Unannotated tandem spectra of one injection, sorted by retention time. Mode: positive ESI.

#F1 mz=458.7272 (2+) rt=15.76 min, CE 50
129.1023	480
151.2857	203
156.6150	161
159.0753	273
170.3338	150
228.4255	999
315.7899	198

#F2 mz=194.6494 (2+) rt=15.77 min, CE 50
56.0494	30
67.0541	32
69.0698	69
84.0806	999
85.0839	26
86.0963	171
129.1024	68
147.1131	27
228.4027	26
228.4321	22

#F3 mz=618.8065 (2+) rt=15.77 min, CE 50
151.3351	463
193.8049	515
228.3999	536
228.4241	999
293.3997	507
618.8094	685
640.7437	492
736.9412	474
805.6619	465
821.1444	467

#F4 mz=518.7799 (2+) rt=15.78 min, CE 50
133.5862	152
152.5992	151
158.4146	151
228.3552	173
228.4170	999
552.2922	188
652.7157	183
762.1896	193

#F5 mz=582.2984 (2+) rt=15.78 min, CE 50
127.0866	206
171.0772	262
197.1035	381
214.1315	195
228.4054	727
228.4379	308
582.2955	999
651.3195	198
683.3487	196
950.4644	320

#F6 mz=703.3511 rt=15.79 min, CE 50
119.6024	155
148.2625	143
228.3700	192
228.4170	999
228.4840	211
300.1949	161
435.0700	143

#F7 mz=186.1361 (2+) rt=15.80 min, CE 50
56.0494	26
69.0699	68
84.0806	999
85.0842	21
86.0963	128
129.1023	54
228.4115	65
260.1961	22

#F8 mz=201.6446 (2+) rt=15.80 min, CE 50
70.0650	584
72.0808	336
77.2997	124
84.0806	999
112.0867	136
130.0862	119
228.1804	121
228.4012	210
228.4307	235
350.1438	107

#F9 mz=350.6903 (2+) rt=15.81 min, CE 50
84.0809	414
86.0338	237
89.0441	210
109.7868	232
136.2595	220
168.5339	209
228.4169	999
376.2992	235
654.2964	219

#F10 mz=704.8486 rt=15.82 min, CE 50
228.4103	999
466.8126	69

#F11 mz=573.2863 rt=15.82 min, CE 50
70.0651	999
125.1277	251
214.1019	254
321.0345	272

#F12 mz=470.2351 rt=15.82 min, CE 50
70.0651	552
228.3995	608
228.4322	999
250.3904	185
379.5171	195

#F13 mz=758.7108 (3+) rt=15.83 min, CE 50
189.5970	148
228.3995	687
228.4324	999
1007.8647	178
1236.6514	181
1788.3309	174

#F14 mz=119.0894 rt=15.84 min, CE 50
73.0840	999
91.0542	764
102.9530	764
103.0549	869

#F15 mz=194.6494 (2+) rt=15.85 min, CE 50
66.0139	62
69.0694	80
70.0649	90
82.3943	64
84.0806	999
86.0965	187
138.3725	57
228.4073	143
271.0883	72

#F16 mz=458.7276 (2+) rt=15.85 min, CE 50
129.1023	352
133.4786	173
184.0725	176
228.4058	999
228.4362	337
233.9968	148
365.6967	166
443.0892	171
582.3651	159
747.8967	175

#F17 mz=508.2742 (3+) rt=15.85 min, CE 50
228.4017	999
228.4336	902
245.0641	127
371.5588	120
626.3373	146
1183.2568	158

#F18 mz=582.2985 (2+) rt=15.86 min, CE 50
138.0979	161
197.1036	194
201.9003	157
205.0135	178
228.3958	349
228.4268	999
558.3665	142
582.2957	463
616.5411	156

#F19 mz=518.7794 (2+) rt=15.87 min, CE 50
110.4876	411
129.1025	519
134.6072	428
135.1348	400
138.1656	439
143.7571	351
228.4265	999
279.2598	350
357.5055	448
552.2925	665

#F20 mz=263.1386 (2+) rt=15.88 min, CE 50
70.0650	999
84.0442	267
84.0807	663
86.0964	424
102.0546	103
110.0713	300
130.0496	130
228.4258	390
231.1242	112
249.1340	176

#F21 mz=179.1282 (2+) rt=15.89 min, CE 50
55.0541	26
56.0495	38
72.0806	161
84.0806	999
85.0843	21
129.1023	71
130.0861	132
147.1128	107
228.4099	33
246.1811	21

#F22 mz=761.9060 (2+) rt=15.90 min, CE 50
174.9767	222
228.3339	240
228.3907	787
228.4049	999
228.4530	485
228.5183	257
1401.5647	272

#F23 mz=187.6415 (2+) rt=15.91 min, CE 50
55.0542	27
56.0495	56
67.0542	48
72.0807	156
84.0806	999
85.0836	85
129.1023	49
130.0861	125
147.1130	76
228.4162	72

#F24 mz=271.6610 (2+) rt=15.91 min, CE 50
70.0649	999
88.8608	71
93.3499	73
137.5628	66
228.3940	110
228.4253	711
237.9270	73
239.4893	82
271.6593	69
332.7538	67

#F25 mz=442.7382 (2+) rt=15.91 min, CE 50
97.7449	146
128.0875	162
228.3956	332
228.4265	999
243.5677	159
623.8562	180
837.6881	192

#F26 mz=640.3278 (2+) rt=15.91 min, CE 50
147.7851	153
154.3470	157
186.2574	166
228.4085	999
228.4399	306
563.1360	165
640.3329	241

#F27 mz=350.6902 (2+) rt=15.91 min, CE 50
84.0806	130
115.8913	80
137.1309	74
138.8541	72
149.7918	74
228.4110	999
253.6621	76
393.5557	73
457.2193	73
697.0896	82

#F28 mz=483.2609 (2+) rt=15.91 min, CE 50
228.4095	999
228.4602	323
470.0919	252
481.2440	289
640.5533	238
686.2460	255

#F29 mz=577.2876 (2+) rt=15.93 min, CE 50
150.2218	151
177.4951	143
228.4245	999
411.1368	163
594.2972	176

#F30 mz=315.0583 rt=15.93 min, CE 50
60.0240	346
70.0283	390
70.0648	341
75.9348	373
84.0442	739
116.0039	306
116.0342	999
199.0715	644
271.9391	320

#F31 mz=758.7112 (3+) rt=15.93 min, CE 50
228.3941	110
228.4246	999
258.6403	60
265.7430	63
394.4520	66

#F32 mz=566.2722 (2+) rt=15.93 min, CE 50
129.1023	253
228.4092	999
228.4394	228
310.4654	96
631.2408	95
781.8206	99
807.0372	97

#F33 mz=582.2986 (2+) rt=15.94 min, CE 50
121.0953	135
171.0786	142
228.4006	833
228.4326	999
297.9360	150
582.3026	214

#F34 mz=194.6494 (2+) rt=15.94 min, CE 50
70.0651	115
84.0807	188
86.4324	73
89.5306	82
94.5366	72
107.3177	78
228.4067	999
228.4385	298
308.1894	102

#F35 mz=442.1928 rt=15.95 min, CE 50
70.0648	232
97.8297	263
220.9496	217
224.3671	193
228.3740	265
228.4242	999

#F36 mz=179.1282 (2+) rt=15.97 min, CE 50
55.0541	28
56.0494	47
67.0540	22
72.0807	185
84.0806	999
85.0839	22
129.1020	61
130.0862	128
147.1127	96
228.4069	21

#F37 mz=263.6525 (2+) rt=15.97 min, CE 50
70.0650	999
84.0444	218
84.0806	428
86.0962	331
110.0715	220
130.0498	122
148.0598	68
228.4027	248
228.4349	157
249.1355	119

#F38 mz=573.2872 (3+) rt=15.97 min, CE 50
228.4223	999
280.4214	325
303.4961	326
998.4044	380

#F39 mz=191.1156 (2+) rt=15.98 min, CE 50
53.3368	91
70.0650	999
84.0806	202
87.2850	86
93.3446	83
110.0715	476
156.0771	291

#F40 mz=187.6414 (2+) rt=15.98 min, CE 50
55.0541	22
56.0494	40
67.0541	25
72.0807	154
84.0806	999
129.1019	72
130.0860	124
147.1127	89
228.4067	64
228.4384	21

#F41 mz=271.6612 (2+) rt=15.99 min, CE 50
70.0651	999
91.8916	163
127.0870	206
228.4032	360
399.3907	166
406.5822	179

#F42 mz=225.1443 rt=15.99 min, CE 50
55.0021	256
56.0495	842
58.0651	818
84.0443	844
86.0964	514
95.8783	254
104.0705	999
117.9537	252
122.0813	469
168.0684	613

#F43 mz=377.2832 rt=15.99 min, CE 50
84.0804	999
85.0842	298
129.1022	271
285.3277	196

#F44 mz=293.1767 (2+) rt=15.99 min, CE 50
64.5682	185
70.0650	999
84.0809	322
106.0150	206
111.7182	237
166.1120	185
228.4025	733
228.4344	690
387.2010	195
511.6065	200

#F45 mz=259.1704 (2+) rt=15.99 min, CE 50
56.0494	40
84.0443	127
84.0806	999
85.0844	72
86.0963	165
102.0552	42
129.1020	128
130.0865	25
147.1120	25
228.4165	83

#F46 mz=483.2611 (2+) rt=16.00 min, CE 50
116.3975	122
129.1028	124
228.4180	999
239.3326	121
267.9480	116
370.2039	124
397.4268	139
481.2511	169
693.6790	120
774.4308	139

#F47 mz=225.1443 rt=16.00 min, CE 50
58.0651	866
68.0495	999
70.0651	666
82.0651	511
141.0689	371
153.1400	492
181.1326	494

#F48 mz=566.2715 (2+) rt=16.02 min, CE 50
123.5998	147
129.1023	410
228.4170	999
283.5889	159
339.2741	142
348.2350	143
364.3417	134
404.1824	136
629.0586	142

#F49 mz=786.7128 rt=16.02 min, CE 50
84.0806	309
92.2424	235
118.7172	255
131.8816	277
228.4149	999

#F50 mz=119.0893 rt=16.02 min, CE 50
41.6753	843
54.5277	757
73.0840	956
74.4029	754
86.8543	868
93.7850	999

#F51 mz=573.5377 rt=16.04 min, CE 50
68.0497	267
70.0651	999
86.0601	421
355.4185	303
365.8144	290

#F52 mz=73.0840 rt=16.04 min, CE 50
56.0576	956
73.0841	999

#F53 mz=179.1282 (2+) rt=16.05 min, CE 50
55.0542	29
56.0495	49
72.0806	169
84.0806	999
85.0840	23
129.1020	63
130.0861	135
147.1129	110
228.4068	63
246.1806	20

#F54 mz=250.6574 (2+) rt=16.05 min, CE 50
84.0442	117
84.0807	999
86.0963	232
102.0547	55
110.0712	262
129.1022	143
166.0612	49
178.1341	63
228.4034	113
228.4352	69

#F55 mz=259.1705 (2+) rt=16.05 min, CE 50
56.0495	40
84.0445	98
84.0806	999
85.0838	166
86.0963	181
87.0996	39
129.1023	88
130.0863	50
147.1129	60
228.4056	49

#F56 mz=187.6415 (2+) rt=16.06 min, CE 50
55.0541	35
56.0494	42
67.0541	48
70.0650	46
72.0807	179
84.0806	999
129.1023	82
130.0862	111
147.1129	95
228.4111	55

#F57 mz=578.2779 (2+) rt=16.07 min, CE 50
152.2209	50
228.4175	999
292.2173	54
449.6084	59
483.1379	57
578.2791	133
878.5542	55
982.5467	55
984.4559	72

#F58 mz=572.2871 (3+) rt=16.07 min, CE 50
228.4058	999
228.4320	703
757.2808	463
874.2484	476
1664.2144	584

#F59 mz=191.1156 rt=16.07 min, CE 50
63.1962	416
70.0651	999
93.5352	381
98.6730	438
110.0707	463
123.6512	383
144.7809	404

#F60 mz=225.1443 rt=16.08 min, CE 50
56.0494	319
58.0652	999
84.0445	856
86.0964	770
104.0707	376
111.0564	364
160.8449	272
168.0690	808

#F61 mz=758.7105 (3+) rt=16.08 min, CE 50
175.2843	109
228.3970	362
228.4288	999
610.2499	96
791.9545	98

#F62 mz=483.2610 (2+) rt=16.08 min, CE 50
112.9741	70
198.0806	70
228.4109	999
242.1703	76
390.2022	81

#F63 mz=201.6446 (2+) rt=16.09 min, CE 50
55.0541	304
60.0556	103
70.0652	153
72.0807	999
84.0808	416
94.6351	78
123.0936	74
175.1193	232
228.4177	375
303.2148	93

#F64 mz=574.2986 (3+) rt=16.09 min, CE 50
157.2568	81
171.5124	83
223.6789	69
228.4177	999
318.0277	79
574.3051	111

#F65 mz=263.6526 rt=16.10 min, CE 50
60.4285	68
70.0649	999
72.6987	61
84.0809	89
86.0964	109
95.4522	71
107.6038	71
113.2355	64
228.4001	130
228.4309	159

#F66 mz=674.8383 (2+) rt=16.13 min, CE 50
143.0806	132
197.1039	204
228.4265	999
243.2929	138
344.2891	136
640.9631	144
674.8335	154

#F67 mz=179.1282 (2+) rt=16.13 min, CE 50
56.0497	99
72.0809	103
83.3506	56
84.0806	999
84.6671	58
130.0866	89
208.8616	61
228.4022	195
228.4348	165
270.3099	56

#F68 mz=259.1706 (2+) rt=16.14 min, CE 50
56.0494	47
67.0540	33
69.0697	46
84.0444	184
84.0806	999
86.0963	170
102.0551	60
129.1021	146
130.0498	40
228.4286	40

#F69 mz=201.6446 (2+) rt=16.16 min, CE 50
62.1543	260
65.4265	245
86.0965	479
120.7730	253
123.5400	285
185.8946	248
228.4192	999
244.4247	264

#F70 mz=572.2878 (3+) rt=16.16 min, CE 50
223.1810	543
228.4013	999
228.4294	857
232.3136	475
328.1061	464
536.8218	503

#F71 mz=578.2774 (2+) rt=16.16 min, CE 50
228.4046	999
228.4330	978
326.0035	496
456.3085	558
578.2777	856
586.8864	566
619.6590	587

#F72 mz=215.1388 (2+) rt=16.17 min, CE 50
70.0650	999
72.0807	31
215.1396	47
228.4123	38

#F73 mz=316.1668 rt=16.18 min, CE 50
70.0650	999
71.0486	465
72.0807	691
84.0806	830
109.0094	453
187.2087	452
235.2778	490
236.9808	596

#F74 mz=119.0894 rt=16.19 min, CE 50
49.6131	536
56.0577	548
73.0841	999

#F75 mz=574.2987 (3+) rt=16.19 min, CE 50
151.6344	245
187.3200	209
228.3996	666
228.4309	999
506.3361	253
574.3005	348

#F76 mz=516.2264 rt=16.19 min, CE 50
115.3973	111
196.6790	105
228.3954	219
228.4272	999
391.1435	97

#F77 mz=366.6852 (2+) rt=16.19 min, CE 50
79.2404	689
84.0805	915
92.9447	662
94.7775	699
158.8598	691
212.4115	677
228.4095	999
373.1216	625
445.4823	655
725.8422	743

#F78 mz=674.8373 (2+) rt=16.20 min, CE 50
143.0822	218
171.0770	436
197.1031	421
228.4116	999
483.2409	300
606.2238	198
674.8399	576
698.3738	179

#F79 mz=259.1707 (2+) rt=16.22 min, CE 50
82.8814	67
84.0443	129
84.0806	646
86.0964	135
129.1021	94
175.6199	61
228.4117	999
290.4696	72

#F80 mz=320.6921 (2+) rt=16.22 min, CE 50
73.8421	198
82.2109	143
84.0809	838
88.9865	144
91.0411	147
110.0357	126
110.0709	961
228.4229	999
266.6242	141

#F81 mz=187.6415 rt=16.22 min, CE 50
70.0651	549
84.0808	999
93.0385	254
96.0441	279

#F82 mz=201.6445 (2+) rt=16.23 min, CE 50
55.0542	193
70.0651	169
72.0806	999
84.0807	370
111.1667	94
157.4765	98
175.1188	221
228.3996	248
228.4313	418
229.5196	94

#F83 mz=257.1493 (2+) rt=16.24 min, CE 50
70.0651	170
73.1937	60
84.0807	177
98.0598	330
98.0964	999
126.0546	93
168.1777	59
228.4181	377
371.2579	63
386.2612	65

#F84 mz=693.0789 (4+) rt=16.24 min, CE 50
228.4035	999
228.4360	601
337.0937	137
353.9697	144
378.9235	113
566.4037	134
915.1752	134
938.3579	144
1186.3901	135

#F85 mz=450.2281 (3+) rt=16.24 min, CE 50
228.4172	999
524.9564	160
529.0524	148
552.0861	150
833.3060	151

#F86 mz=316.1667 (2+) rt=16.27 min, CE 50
70.0651	999
72.0808	292
77.4383	165
94.5342	245
99.8114	192
116.0704	204
228.3992	403
228.4301	747
292.6224	202
418.2034	236

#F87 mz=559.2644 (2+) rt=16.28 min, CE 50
228.4173	999
261.3686	118
398.5543	114
401.3777	102
1070.4346	102

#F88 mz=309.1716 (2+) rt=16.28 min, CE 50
70.0650	206
84.0805	999
102.0553	105
129.1019	549
171.6344	77
172.6168	102
228.4263	427
244.6674	86
432.2175	88
577.9202	80

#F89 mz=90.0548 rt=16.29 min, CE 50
44.0494	999
90.0550	38

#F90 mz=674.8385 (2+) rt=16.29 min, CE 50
155.0822	234
171.0756	188
228.4022	327
228.4318	316
420.2812	180
674.8363	999
824.0635	181
1057.4406	163
1135.5585	202
1337.9098	164

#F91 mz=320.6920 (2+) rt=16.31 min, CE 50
83.0605	139
84.0806	999
88.0104	103
110.0711	965
129.1026	337
156.6455	106
228.4184	641
248.0067	111
529.5979	129
541.7372	103

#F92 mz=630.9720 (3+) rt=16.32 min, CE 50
179.4346	564
228.3775	809
228.3966	999
228.4364	951
434.3767	580
518.8238	592
850.9706	594
963.2010	612
1085.0201	673
1481.2273	676

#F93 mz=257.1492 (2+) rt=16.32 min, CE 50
61.6263	61
70.0652	129
79.2588	58
84.0809	162
93.9301	76
98.0600	247
98.0963	999
103.3062	62
223.1447	74
228.4177	375

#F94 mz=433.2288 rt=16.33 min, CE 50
52.9481	337
70.0652	471
77.9554	385
84.0807	999
147.9036	351
167.1718	335
358.1107	392

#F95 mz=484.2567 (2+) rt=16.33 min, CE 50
139.1609	778
196.8962	651
228.4015	715
228.4269	906
266.7197	655
322.7357	751
422.0556	999
501.3853	702
644.3714	730
702.5807	666

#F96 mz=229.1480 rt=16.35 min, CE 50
70.0650	999
84.0806	85

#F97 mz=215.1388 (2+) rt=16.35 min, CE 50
70.0650	999
72.0808	28
215.1391	26
228.4178	86

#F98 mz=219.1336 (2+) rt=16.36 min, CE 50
55.9953	239
56.0494	223
60.0444	610
72.0807	330
74.0596	999
84.0807	524
86.0965	615
118.0859	216
136.0757	285
228.4151	808

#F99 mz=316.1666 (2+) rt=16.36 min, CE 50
70.0292	201
70.0651	522
72.0812	194
112.0868	152
135.0704	159
146.6555	147
222.8813	160
228.4165	999
303.1764	187

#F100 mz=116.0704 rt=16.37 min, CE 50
70.0650	999
116.0704	198

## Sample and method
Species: Escherichia coli
MS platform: Thermo Orbitrap Exploris 240
Strain: clinical isolate
Time: 4 h
Dose: 4x MIC
Material: culture supernatant
Project: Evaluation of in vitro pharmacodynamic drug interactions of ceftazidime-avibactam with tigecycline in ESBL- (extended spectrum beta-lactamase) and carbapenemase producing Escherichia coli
